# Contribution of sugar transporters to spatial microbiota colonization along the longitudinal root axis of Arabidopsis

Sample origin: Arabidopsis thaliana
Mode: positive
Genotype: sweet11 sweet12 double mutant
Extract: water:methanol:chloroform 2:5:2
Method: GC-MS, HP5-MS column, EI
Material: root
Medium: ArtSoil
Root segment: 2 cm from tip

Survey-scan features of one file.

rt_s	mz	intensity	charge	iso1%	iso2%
667	83.1	7.6e4	1	9	3
667	155.1	7.5e4	1	13	5
667	97.1	6.8e4	1	8	7
667	75.0	5.7e4	1	9	-
667	216.1	5.2e4	1	25	7
667	245.1	4.4e4	1	25	7
667	215.1	4.2e4	-	-	-
667	143.0	4.1e4	1	17	24
667	69.1	3.1e4	-	-	-
667	117.0	3.0e4	1	11	10
667	139.1	2.7e4	1	11	29
667	231.1	2.0e4	1	19	10
667	213.1	1.9e4	-	-	-
667	111.1	1.7e4	1	12	-
667	125.1	1.8e4	-	-	-
667	127.1	1.5e4	1	17	-
667	129.0	1.5e4	-	-	-
667	229.1	1.2e4	1	21	-
674	176.1	2.5e4	1	15	11
674	128.1	1.1e4	-	-	-
674	217.0	1.3e4	-	-	-
675	232.1	4.4e5	1	20	9
675	73.1	1.9e5	1	10	-
675	218.1	7.9e4	1	20	8
675	100.1	6.2e4	1	12	6
675	202.0	3.6e4	1	20	24
675	188.1	3.4e4	1	23	14
675	117.0	1.8e4	1	14	15
675	133.0	1.4e4	-	-	-
675	306.1	1.4e4	1	29	15
675	216.1	1.2e4	-	-	-
675	147.1	1.1e5	1	17	11
676	156.1	5.2e5	1	13	5
676	258.1	5.9e4	1	23	10
676	230.1	4.4e4	1	22	-
677	84.0	2.3e4	1	13	-
680	174.1	1.2e5	1	19	8
680	304.1	3.8e4	1	30	16
683	173.1	5.4e4	1	18	6
683	73.1	5.0e4	1	12	-
683	155.1	3.9e4	-	-	-
683	97.1	3.8e4	1	9	21
683	117.0	2.6e4	1	12	9
683	159.1	1.8e4	1	16	7
683	229.1	1.8e4	1	22	-
683	231.1	1.7e4	1	18	9
683	83.1	1.6e4	-	-	-
683	245.1	1.7e4	1	22	8
683	157.0	1.6e4	1	19	-
683	213.1	1.5e4	1	19	-
683	111.1	1.3e4	1	13	23
684	314.1	2.2e4	1	30	17
687	278.2	1.6e4	1	24	6
688	263.2	9.6e4	1	23	6
691	239.0	2.6e4	1	20	10
691	342.1	1.4e4	1	32	15
696	220.1	1.2e4	-	-	-
697	221.1	1.8e4	-	-	-
707	383.2	2.3e4	1	27	12
707	363.1	1.9e4	1	25	6
708	148.1	1.8e5	1	14	1
708	174.1	8.1e4	1	14	6
708	133.1	1.6e4	-	-	-
716	159.1	1.8e4	1	13	8
716	306.1	1.9e4	1	30	15
716	117.0	1.7e4	-	-	-
716	205.1	1.7e4	1	22	-
720	211.0	1.5e4	1	17	11
722	156.1	2.3e4	-	-	-
722	73.1	3.8e4	-	-	-
722	342.1	4.6e4	1	32	15
722	239.0	3.4e4	1	21	9
731	246.1	1.8e5	1	23	9
731	73.1	5.6e4	1	11	-
731	128.1	3.6e4	-	-	-
731	156.1	3.0e4	1	18	17
731	129.0	1.1e4	-	-	-
731	84.0	1.1e4	-	-	-
731	230.1	2.0e4	1	22	15
731	348.1	1.4e4	1	31	15
736	218.1	1.7e4	1	22	12
750	245.1	1.1e4	1	22	14
760	116.1	5.1e4	-	-	-
760	132.1	2.7e4	-	-	-
760	141.1	2.4e4	1	18	13
760	73.1	6.8e4	-	-	-
760	231.1	4.8e4	1	24	12
760	188.1	2.4e4	-	-	-
760	117.0	1.7e4	-	-	-
760	131.0	1.2e4	-	-	-
760	218.1	1.1e4	-	-	-
769	103.0	1.7e4	1	12	12
769	217.1	1.8e4	1	23	11
769	307.1	1.2e4	1	34	-
772	173.1	4.7e4	1	14	6
772	156.1	3.0e4	-	-	-
772	155.1	2.4e4	-	-	-
774	268.1	1.7e4	1	27	13
774	199.1	1.8e4	1	17	7
775	277.2	2.4e4	1	27	10
775	292.2	1.2e4	1	26	8
778	97.1	1.7e4	1	15	22
778	73.0	3.3e4	-	-	-
778	160.0	1.2e4	-	-	-
778	84.1	1.2e4	-	-	-
782	204.1	2.9e4	1	22	9
782	217.1	2.6e4	1	24	10
795	73.1	1.5e5	1	9	-
795	227.1	3.8e4	1	27	-
795	156.1	1.7e4	-	-	-
795	229.1	1.2e4	-	-	-
795	128.1	1.1e4	-	-	-
795	217.1	2.0e5	-	-	-
795	147.1	1.8e5	1	16	10
795	205.1	1.0e5	1	21	13
795	319.2	8.8e4	1	30	16
795	103.0	6.7e4	1	10	6
795	307.1	6.0e4	1	28	15
795	218.1	5.6e4	-	-	-
795	129.0	4.5e4	1	18	28
795	204.1	4.1e4	-	-	-
795	189.0	4.1e4	-	-	-
795	203.1	4.0e4	-	-	-
795	117.0	2.8e4	1	14	10
795	219.1	2.1e4	1	20	27
795	317.2	2.1e4	1	32	-
795	133.0	1.9e4	-	-	-
795	191.1	1.7e4	1	21	11
795	277.1	1.7e4	1	30	20
795	332.1	1.6e4	-	-	-
795	243.1	1.6e4	1	28	25
795	155.1	1.5e4	-	-	-
795	157.1	1.2e4	-	-	-
806	117.0	1.8e4	1	15	9
810	243.1	5.4e4	1	23	-
810	171.1	5.0e4	1	22	13
810	100.1	2.5e4	-	-	-
810	186.1	2.1e4	-	-	-
811	333.1	2.5e4	1	38	18
811	292.1	2.2e4	1	32	16
811	217.1	4.4e4	-	-	-
811	205.1	3.9e4	1	20	21
811	103.0	1.8e4	1	13	-
811	394.2	1.3e4	1	41	21
812	299.1	5.1e4	1	24	-
812	357.1	4.6e4	1	27	15
812	315.1	1.3e4	1	28	-
813	72.1	1.1e4	-	-	-
814	156.1	6.5e5	1	15	5
814	155.1	2.9e5	-	-	-
814	73.1	2.6e5	-	-	-
814	245.1	2.1e5	1	22	9
814	147.1	1.7e5	1	17	14
814	75.0	9.1e4	1	9	-
814	203.1	8.6e4	-	-	-
814	347.2	5.6e4	1	31	15
814	128.1	5.0e4	-	-	-
814	131.0	4.7e4	-	-	-
814	229.1	3.9e4	-	-	-
814	74.1	3.5e4	-	-	-
814	145.1	3.4e4	-	-	-
814	227.1	2.7e4	-	-	-
814	126.0	2.7e4	-	-	-
814	100.0	2.5e4	-	-	-
814	139.1	2.5e4	-	-	-
814	114.0	2.4e4	-	-	-
814	133.0	2.4e4	-	-	-
814	204.1	2.2e4	-	-	-
814	230.1	2.1e4	-	-	-
814	301.1	1.9e4	1	32	19
814	273.1	1.9e4	1	26	12
814	362.2	1.9e4	1	38	19
814	129.1	1.8e4	-	-	-
814	116.0	1.8e4	-	-	-
814	142.1	1.7e4	-	-	-
814	130.0	1.6e4	-	-	-
814	115.0	1.6e4	-	-	-
814	188.1	1.5e4	-	-	-
814	132.0	1.3e4	-	-	-
814	244.1	1.2e4	-	-	-
814	216.1	1.2e4	-	-	-
814	228.1	1.1e4	-	-	-
814	232.1	2.1e4	1	23	11
814	257.1	1.6e4	-	-	-
814	218.1	4.2e4	-	-	-
814	219.1	1.6e4	-	-	-
814	217.1	1.2e5	-	-	-
814	450.2	1.2e4	1	41	21
817	292.1	2.3e4	1	30	14
821	295.1	1.6e4	1	23	9
825	292.1	1.8e4	1	29	15
829	121.0	3.7e4	1	10	1
829	77.0	3.6e4	-	-	-
829	214.1	4.8e4	1	16	3
829	120.0	3.4e4	-	-	-
829	91.0	1.3e4	-	-	-
831	334.2	1.6e4	1	32	16
832	204.1	1.7e4	1	20	10
838	204.1	1.5e4	1	22	10
840	73.1	6.3e4	1	11	-
